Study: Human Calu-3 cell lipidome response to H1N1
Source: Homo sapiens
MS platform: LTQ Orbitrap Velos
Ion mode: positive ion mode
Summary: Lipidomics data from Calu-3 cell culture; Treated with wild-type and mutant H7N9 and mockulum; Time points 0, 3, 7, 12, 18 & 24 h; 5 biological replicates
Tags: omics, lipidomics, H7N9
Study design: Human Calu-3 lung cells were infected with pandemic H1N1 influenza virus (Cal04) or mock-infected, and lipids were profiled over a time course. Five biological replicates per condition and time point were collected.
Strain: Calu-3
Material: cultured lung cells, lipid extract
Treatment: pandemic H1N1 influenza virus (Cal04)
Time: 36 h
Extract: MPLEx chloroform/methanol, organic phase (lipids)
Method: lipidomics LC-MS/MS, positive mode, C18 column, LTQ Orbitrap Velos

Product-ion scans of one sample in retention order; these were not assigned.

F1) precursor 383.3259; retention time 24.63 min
<peaks>
	127.0431	7
	135.1003	5
	161.1594	7
	189.1771	7
	201.2196	5
	203.1300	5
	215.1333	5
	229.2174	5
	243.2445	4
	253.1412	4
	255.1647	10
	257.2433	6
	273.2190	4
	301.2144	7
	355.2967	20
	365.3073	100
</peaks>

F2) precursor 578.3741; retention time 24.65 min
<peaks>
	183.9874	100
	360.1654	10
	560.4626	6
	561.5056	7
</peaks>

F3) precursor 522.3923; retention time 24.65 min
<peaks>
	104.1056	100
	184.0704	71
	211.0908	6
	265.9966	16
	462.2005	4
	463.2023	9
	522.3849	54
</peaks>

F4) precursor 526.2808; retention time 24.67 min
<peaks>
	104.1057	4
	167.9773	29
	184.0706	10
	465.2280	100
	470.1140	9
	483.2389	5
	526.2802	48
</peaks>

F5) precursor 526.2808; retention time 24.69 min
<peaks>
	167.9585	4
	465.2964	100
	470.1353	8
	507.5018	4
	508.3909	28
	509.5228	5
</peaks>

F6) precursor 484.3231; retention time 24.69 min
<peaks>
	95.0844	6
	97.1000	4
	104.1055	31
	105.1089	9
	125.0943	15
	171.0991	18
	189.1094	5
	227.1249	4
	341.2995	29
	342.3034	23
	343.3061	100
</peaks>

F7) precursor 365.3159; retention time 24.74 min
<peaks>
	159.0537	11
	161.0540	16
	187.1806	10
	199.1414	16
	201.1003	19
	203.1593	13
	213.1901	22
	215.1019	11
	227.1436	13
	229.1561	13
	239.1401	10
	241.1380	16
	253.1433	18
	255.1429	100
	267.1590	11
	269.1287	20
	281.2760	12
	283.2607	20
	295.1547	13
	309.3004	26
	323.2914	12
	347.2544	12
</peaks>

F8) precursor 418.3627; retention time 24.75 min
<peaks>
	255.1509	7
	271.1702	8
	297.3170	7
	355.3067	9
	365.2932	49
	382.4042	5
	383.3002	100
	400.4079	76
	401.3713	26
</peaks>

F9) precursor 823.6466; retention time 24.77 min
<peaks>
	184.0602	33
	508.2976	39
	541.5416	36
	542.3514	37
	567.4557	43
	649.4048	38
	677.6537	56
	682.5704	38
	683.7968	29
	693.3085	33
	699.5930	27
	702.3339	29
	762.5958	40
	763.8629	36
	764.6917	100
	767.2249	43
	779.6780	29
	787.5570	32
	788.2970	35
	801.4174	63
	805.5951	74
	806.3505	30
</peaks>

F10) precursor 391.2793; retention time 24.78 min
<peaks>
	113.1243	13
	133.0507	13
	148.9633	69
	167.0774	11
	177.1142	13
	195.1322	100
	197.1967	6
	250.9764	58
	251.7628	4
	261.2004	24
	279.1398	82
	285.2576	28
	292.2601	5
	329.1773	6
	331.0412	5
	347.3627	9
	348.9609	10
	373.3363	30
</peaks>

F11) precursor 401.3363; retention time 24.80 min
<peaks>
	273.2228	10
	365.2804	15
	383.3380	100
	401.3412	8
</peaks>

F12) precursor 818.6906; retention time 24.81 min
<peaks>
	184.1383	15
	382.2259	9
	450.2268	9
	463.1451	11
	551.0522	11
	562.4073	20
	569.2949	10
	633.5146	100
	679.1893	14
	701.3181	9
	731.5359	46
	733.2411	15
	742.4432	8
	757.6107	15
	759.7109	12
	762.1378	19
	771.5961	8
	775.6842	8
	782.4780	12
	786.2413	8
	800.6517	81
	801.5184	27
</peaks>

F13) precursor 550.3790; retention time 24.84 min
<peaks>
	104.1058	49
	184.0707	100
	532.3688	9
	550.3791	17
</peaks>

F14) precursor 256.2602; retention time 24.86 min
<peaks>
	111.1059	5
	137.0712	8
	196.1367	18
	197.0532	16
	198.2203	6
	199.0795	6
	203.2202	4
	209.2533	4
	212.1874	7
	214.2527	28
	220.1411	13
	221.1920	13
	231.9890	4
	238.1953	100
	239.1418	64
</peaks>

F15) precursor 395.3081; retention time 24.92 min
<peaks>
	211.1431	6
	237.1435	6
	251.3120	5
	283.1165	6
	284.9836	6
	311.0594	6
	321.2941	5
	333.3668	14
	334.6841	7
	335.3162	20
	337.2240	9
	339.3015	13
	349.2700	7
	350.3577	7
	351.3267	12
	352.3190	6
	354.1977	66
	367.2680	7
	367.9262	8
	377.2242	100
	378.2225	24
	386.1715	5
</peaks>

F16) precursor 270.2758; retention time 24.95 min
<peaks>
	156.0454	5
	157.1099	4
	158.1834	14
	174.0699	5
	184.1537	5
	198.0832	4
	207.0885	19
	210.0304	13
	211.2001	9
	212.1918	5
	214.1906	5
	224.1482	7
	228.1653	7
	234.2457	27
	235.1466	6
	238.1311	4
	252.2227	100
	253.2295	71
</peaks>

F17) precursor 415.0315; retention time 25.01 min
<peaks>
	311.2524	35
	312.3254	6
	326.9959	100
	344.9955	6
	351.4183	9
	355.2223	10
	396.3293	7
	397.2440	24
	398.4750	4
	399.1522	4
</peaks>

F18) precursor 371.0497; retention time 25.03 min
<peaks>
	129.0572	18
	146.9873	20
	194.9805	20
	241.1007	35
	259.1421	100
	268.2567	4
	295.0229	17
	310.2048	10
	310.9908	12
	328.9373	76
	353.2186	38
	354.3574	11
	355.1165	52
	362.2155	6
</peaks>

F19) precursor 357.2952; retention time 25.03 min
<peaks>
	115.0374	32
	227.9216	11
	267.9635	30
	279.1696	7
	285.0051	7
	286.0048	6
	287.0026	29
	296.2904	22
	298.8432	5
	316.8535	100
	326.8483	20
	357.2967	15
</peaks>

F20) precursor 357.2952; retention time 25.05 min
<peaks>
	113.1135	7
	114.9390	38
	132.8983	25
	197.0550	7
	209.1398	4
	227.1366	14
	245.1315	100
	247.2393	9
	265.2625	11
	267.0804	5
	269.0207	6
	273.3180	5
	279.1135	7
	283.1434	14
	296.2962	24
	297.1080	10
	297.8758	11
	315.1766	8
	316.1236	5
	321.2139	6
	339.3198	49
	340.2541	14
</peaks>

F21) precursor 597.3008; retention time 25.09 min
<peaks>
	197.0093	5
	219.1434	8
	341.2347	10
	353.3997	7
	378.3863	6
	387.2453	11
	453.2933	7
	455.1259	68
	455.7487	7
	499.6048	5
	509.5655	5
	523.4000	7
	536.5926	8
	537.4614	13
	539.2109	10
	541.2897	6
	551.4391	15
	561.6644	8
	562.5837	4
	579.3900	100
	580.4868	27
	588.3757	5
</peaks>

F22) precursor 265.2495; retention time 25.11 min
<peaks>
	95.0843	7
	97.0636	2
	97.0999	9
	107.0840	2
	109.0997	6
	111.0790	4
	111.1152	6
	121.0994	4
	123.1151	4
	125.0944	2
	135.1149	6
	137.1305	2
	139.1098	2
	149.1302	5
	151.1459	3
	163.1457	3
	165.1614	2
	177.1609	2
	222.9732	22
	223.9747	18
	247.2384	19
	265.2485	100
</peaks>

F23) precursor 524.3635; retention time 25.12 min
<peaks>
	104.1056	30
	184.0704	100
	524.3564	23
</peaks>

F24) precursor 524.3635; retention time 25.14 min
<peaks>
	183.9889	28
	339.2707	5
	464.2337	7
	469.1025	23
	506.3671	100
	507.3802	11
	524.3563	59
</peaks>

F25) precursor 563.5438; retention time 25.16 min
<peaks>
	282.1954	100
	503.3664	5
	505.3080	4
	545.3890	16
	546.3969	8
	547.3322	6
	554.8409	7
</peaks>

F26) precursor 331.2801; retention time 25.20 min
<peaks>
	98.9829	76
	108.0428	45
	109.1000	6
	111.0426	8
	135.1138	7
	151.0739	6
	175.0127	7
	176.9868	10
	194.7967	6
	203.1034	22
	206.7588	5
	219.8174	6
	281.0690	6
	285.1754	8
	312.0673	5
	313.2441	11
	313.3245	100
</peaks>

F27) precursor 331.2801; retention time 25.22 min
<peaks>
	203.2245	7
	253.0565	14
	271.2379	7
	313.2596	100
</peaks>

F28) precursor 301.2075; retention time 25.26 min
<peaks>
	165.1207	13
	193.0743	18
	198.7683	17
	201.1040	11
	203.2069	11
	205.1242	10
	213.0346	18
	217.1033	19
	225.1790	10
	227.1635	14
	240.2918	29
	241.1222	20
	242.1132	11
	245.2398	21
	247.2134	12
	255.1932	100
	257.2323	9
	259.0105	35
	269.2671	12
	270.2775	12
	283.3488	92
	284.3316	33
</peaks>

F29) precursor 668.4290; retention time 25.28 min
<peaks>
	308.2074	18
	411.1438	16
	412.2233	15
	441.4540	91
	479.5241	13
	483.4186	28
	522.4786	43
	539.4596	16
	582.8358	16
	594.4758	25
	607.2478	40
	608.9283	19
	609.5793	18
	610.5328	30
	613.3615	53
	625.4047	18
	636.7250	18
	645.8711	15
	649.8962	29
	650.5893	100
	651.5884	37
	659.7302	21
</peaks>

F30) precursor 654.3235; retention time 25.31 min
<peaks>
	221.0561	6
	397.3047	10
	448.3345	5
	482.5595	5
	514.3496	8
	535.6364	5
	543.5087	4
	569.2440	6
	582.5084	6
	594.2775	5
	596.3437	21
	598.3455	11
	616.5327	5
	618.2111	5
	619.5169	7
	623.4396	4
	636.3947	28
	637.3153	100
	637.9904	5
	638.8074	5
	644.9659	7
</peaks>

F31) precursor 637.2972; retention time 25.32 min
<peaks>
	100.1107	14
	184.0705	44
	185.0741	10
	186.0750	5
	337.0184	6
	393.0808	10
	394.0837	8
	525.1724	11
	526.1752	35
	581.2331	14
	582.2374	100
</peaks>

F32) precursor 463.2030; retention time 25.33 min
<peaks>
	208.9808	4
	222.9732	4
	223.9749	22
	224.9755	100
	459.1709	7
	460.1846	4
	461.1865	23
	463.2021	44
</peaks>

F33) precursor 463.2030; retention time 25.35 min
<peaks>
	404.7588	4
	421.1346	4
	443.2351	7
	444.5211	11
	445.4353	19
	446.3467	7
	459.2611	10
	460.2033	13
	461.1938	100
</peaks>

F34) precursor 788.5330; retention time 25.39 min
<peaks>
	184.0233	39
	297.1888	6
	364.4304	6
	531.7462	9
	570.4152	21
	603.6777	100
	634.1149	8
	669.4362	6
	685.3281	15
	687.6464	6
	715.4443	5
	717.3781	6
	728.0889	7
	729.6179	6
	730.5057	5
	733.3950	9
	742.5291	8
	745.2812	18
	770.0487	9
	771.2351	61
	772.2765	6
	772.9248	5
</peaks>

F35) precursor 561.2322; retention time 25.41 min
<peaks>
	342.4188	6
	379.2672	8
	389.9212	7
	403.1692	7
	451.2138	7
	463.1662	9
	467.2496	6
	479.2402	6
	487.2770	36
	501.2823	43
	502.3587	23
	503.3462	13
	505.2089	21
	525.3811	7
	529.3231	10
	542.6804	25
	543.4487	100
	544.4426	33
	545.2605	8
</peaks>

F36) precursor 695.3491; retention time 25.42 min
<peaks>
	92.9386	9
	106.8683	14
	112.9892	8
	133.0848	14
	184.0704	100
	219.8006	9
	506.3434	20
	557.4309	53
	628.7032	9
</peaks>

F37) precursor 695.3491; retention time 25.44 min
<peaks>
	184.1531	32
	279.8450	16
	438.3552	22
	439.1740	27
	505.4287	14
	506.3889	81
	507.5043	58
	520.6064	20
	524.5193	20
	557.4163	80
	594.4942	14
	597.3558	64
	613.5792	17
	620.4714	13
	621.6293	21
	635.4375	34
	637.4760	32
	639.2518	37
	659.4949	21
	663.6649	14
	677.4983	100
	687.1111	17
</peaks>

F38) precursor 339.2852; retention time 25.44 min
<peaks>
	93.0687	3
	95.0844	15
	97.0637	2
	97.1000	11
	107.0842	4
	109.0998	11
	111.0791	2
	111.1154	6
	121.0996	13
	123.1152	5
	125.0945	2
	135.1150	12
	137.1308	2
	139.1098	3
	149.1304	7
	151.1462	2
	153.1253	2
	163.1458	4
	177.1613	2
	247.2386	9
	265.2490	14
	339.2851	100
</peaks>

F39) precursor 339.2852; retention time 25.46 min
<peaks>
	121.0596	7
	135.0214	7
	149.1493	7
	151.1376	4
	247.2812	36
	265.2152	100
	283.2469	17
	321.1725	15
</peaks>

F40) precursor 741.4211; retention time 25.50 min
<peaks>
	134.1152	8
	146.9797	29
	164.9185	16
	170.0538	26
	184.0706	33
	213.1206	8
	219.1711	100
	220.1743	66
	224.9767	6
	236.1450	6
	303.1608	41
	304.1639	18
	309.2765	7
	375.7654	7
	463.1992	7
	477.2278	9
	522.3306	25
	548.2503	6
	549.2644	12
	550.2679	20
	609.6432	6
	659.2729	9
</peaks>

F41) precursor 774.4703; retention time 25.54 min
<peaks>
	184.0177	100
	341.7899	5
	475.2266	5
	480.4441	6
	551.4522	4
	572.5365	5
	589.5907	17
	615.5300	5
	703.4843	6
	714.5149	14
	715.4835	11
	716.5447	12
	731.7574	20
	756.6404	5
	757.5018	10
	765.4972	10
	766.1720	7
	768.5986	7
</peaks>

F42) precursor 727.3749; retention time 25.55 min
<peaks>
	98.9153	4
	99.1062	4
	146.9796	27
	155.1185	4
	184.0707	22
	195.0983	8
	219.1694	6
	394.6624	4
	419.8548	4
	431.0357	10
	463.9499	4
	524.7119	5
	543.3932	100
	543.4853	23
	544.3973	58
	544.4924	8
	606.5499	5
	607.5314	5
	667.4123	10
	667.4584	11
	675.3577	5
</peaks>

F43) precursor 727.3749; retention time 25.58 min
<peaks>
	390.4252	4
	449.2918	4
	543.5685	6
	544.5206	6
	628.7446	7
	629.6688	7
	666.8917	14
	667.5801	100
	668.5510	54
	669.4731	20
	671.1040	4
	690.7014	5
	709.2672	27
	710.5635	8
</peaks>

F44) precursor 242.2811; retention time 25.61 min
<peaks>
	96.1050	5
	118.0420	13
	140.0576	5
	141.0412	4
	164.9412	8
	166.9626	4
	169.1498	5
	181.0530	5
	182.0623	18
	184.2039	20
	206.2166	15
	209.8827	10
	224.1639	100
	225.2139	49
	225.9689	10
</peaks>

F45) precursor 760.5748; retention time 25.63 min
<peaks>
	184.0211	100
	281.0225	8
	383.3418	16
	399.2711	7
	467.4481	21
	503.1519	5
	504.2967	5
	505.2330	6
	525.4651	5
	575.5239	9
	606.7397	4
	659.4702	6
	687.4594	4
	700.6942	6
	701.5057	9
	715.5615	6
	725.6134	4
	742.5984	12
	743.5900	9
</peaks>

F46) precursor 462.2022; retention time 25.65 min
<peaks>
	222.9733	37
	223.9748	100
	224.9754	9
	458.1700	7
	459.1747	6
	460.1855	30
	462.2014	55
</peaks>

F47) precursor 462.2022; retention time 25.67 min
<peaks>
	235.1365	6
	305.2382	5
	341.2288	6
	377.1321	6
	399.3762	13
	402.3427	5
	419.2874	4
	443.3836	26
	444.3459	27
	445.1991	28
	459.1987	32
	460.2502	100
</peaks>

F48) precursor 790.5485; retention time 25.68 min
<peaks>
	151.8556	6
	184.0704	100
	185.0750	11
	298.3012	5
	305.3149	6
	390.7995	5
	428.2489	5
	448.4485	6
	467.1142	6
	509.2679	6
	605.5471	10
	665.7578	6
	712.1244	6
	765.1356	6
</peaks>

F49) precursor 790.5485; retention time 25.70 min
<peaks>
	184.0568	5
	367.1354	5
	456.4515	6
	526.4807	4
	553.3655	4
	589.4556	9
	591.3356	15
	605.6711	100
	619.4280	6
	731.6747	21
	732.5066	9
	737.5197	5
	747.3579	12
	756.1090	7
	761.0057	5
	772.5688	20
	773.6852	9
</peaks>

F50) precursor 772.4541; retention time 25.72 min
<peaks>
	184.0350	87
	438.2417	5
	478.5398	4
	496.2741	5
	504.4129	5
	505.5345	5
	510.0274	6
	535.1415	5
	538.3585	6
	554.1954	5
	674.4838	5
	698.4960	5
	712.6127	6
	713.4027	14
	715.2606	5
	716.4296	10
	729.6624	10
	744.4957	10
	754.5701	33
	755.3607	13
	756.0793	14
	772.4563	100
</peaks>

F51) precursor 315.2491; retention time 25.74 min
<peaks>
	91.0529	14
	101.0220	100
	117.0683	90
	187.1090	21
	269.1852	6
</peaks>

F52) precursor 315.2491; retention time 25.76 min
<peaks>
	99.0587	22
	100.9617	37
	117.0191	18
	187.1139	7
	199.0357	100
	217.1139	11
	241.2326	5
	269.2086	5
	297.2208	18
</peaks>

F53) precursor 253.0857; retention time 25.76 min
<peaks>
	95.0843	17
	108.9250	82
	109.0995	11
	116.9663	60
	123.1154	12
	126.9352	12
	132.9610	27
	138.9899	9
	150.9534	16
	150.9725	6
	151.1455	6
	168.9814	94
	192.9997	12
	195.0328	31
	196.1663	6
	207.2074	7
	211.0283	8
	211.9090	7
	229.9200	100
	235.1621	7
	235.2014	9
	239.9149	22
</peaks>

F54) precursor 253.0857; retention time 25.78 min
<peaks>
	111.0285	4
	151.0766	6
	168.9767	11
	175.0296	4
	177.0081	7
	183.1660	4
	192.9656	44
	194.9836	72
	197.1117	7
	207.2019	17
	210.1566	5
	210.9840	90
	217.1742	29
	235.2134	100
	236.2393	7
</peaks>

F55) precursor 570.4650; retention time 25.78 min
<peaks>
	97.0999	7
	111.1154	6
	133.0840	4
	215.1245	97
	311.2899	100
	483.2382	5
	570.4639	57
</peaks>

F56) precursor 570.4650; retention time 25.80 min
<peaks>
	215.0562	45
	216.0856	5
	237.1970	17
	311.2731	100
	312.3091	14
	339.2241	5
	371.2660	9
	395.3082	21
	465.1948	8
	535.4062	8
	552.3841	8
	553.3368	35
	554.3633	4
	561.9501	18
	570.4568	34
</peaks>

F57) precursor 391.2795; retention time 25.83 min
<peaks>
	113.0602	24
	148.9494	83
	166.9372	18
	251.0475	17
	260.9272	25
	279.0959	100
	373.2072	6
</peaks>

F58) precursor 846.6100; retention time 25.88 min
<peaks>
	562.3402	5
	564.4101	11
	628.0271	4
	660.7077	6
	661.5849	100
	672.4703	5
	686.6136	4
	687.7725	4
	706.4563	4
	746.6827	4
	748.8538	6
	759.5609	24
	762.2123	6
	786.6063	12
	787.5111	5
	790.4753	7
	810.8354	5
	825.0428	6
	828.5980	26
	829.6243	7
</peaks>

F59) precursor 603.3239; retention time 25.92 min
<peaks>
	212.1284	5
	265.3102	7
	301.2429	4
	319.3250	5
	321.1834	5
	342.4258	4
	355.3076	5
	384.3643	4
	392.4305	5
	393.2845	15
	435.1926	53
	498.4169	17
	516.7706	9
	518.3601	5
	525.2888	6
	529.2798	8
	543.4189	11
	545.2693	100
	575.4260	5
	585.4294	20
	586.2394	7
	594.4462	13
</peaks>

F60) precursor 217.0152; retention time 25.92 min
<peaks>
	98.9744	2
	111.0425	8
	114.0897	9
	115.0483	3
	119.0842	2
	120.9806	2
	133.0985	1
	138.9908	5
	147.1149	2
	155.0678	29
	157.0948	6
	158.0104	3
	161.1297	2
	171.1153	2
	173.0784	17
	175.9828	5
	177.0057	13
	187.0010	3
	199.0936	3
	217.0148	100
</peaks>

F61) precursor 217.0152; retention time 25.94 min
<peaks>
	115.1130	8
	129.0367	5
	155.1363	22
	157.0845	100
	158.0831	10
	171.1898	4
	173.1694	26
	176.0072	54
	199.1784	65
	200.0769	12
</peaks>

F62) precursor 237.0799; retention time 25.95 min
<peaks>
	116.9666	75
	134.9768	10
	195.0334	100
	237.0805	7
</peaks>

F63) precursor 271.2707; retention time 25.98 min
<peaks>
	113.1310	4
	158.1519	8
	159.1469	100
	181.0308	5
	213.9076	4
	229.9203	8
	230.9239	11
	231.9182	49
	241.9138	11
</peaks>
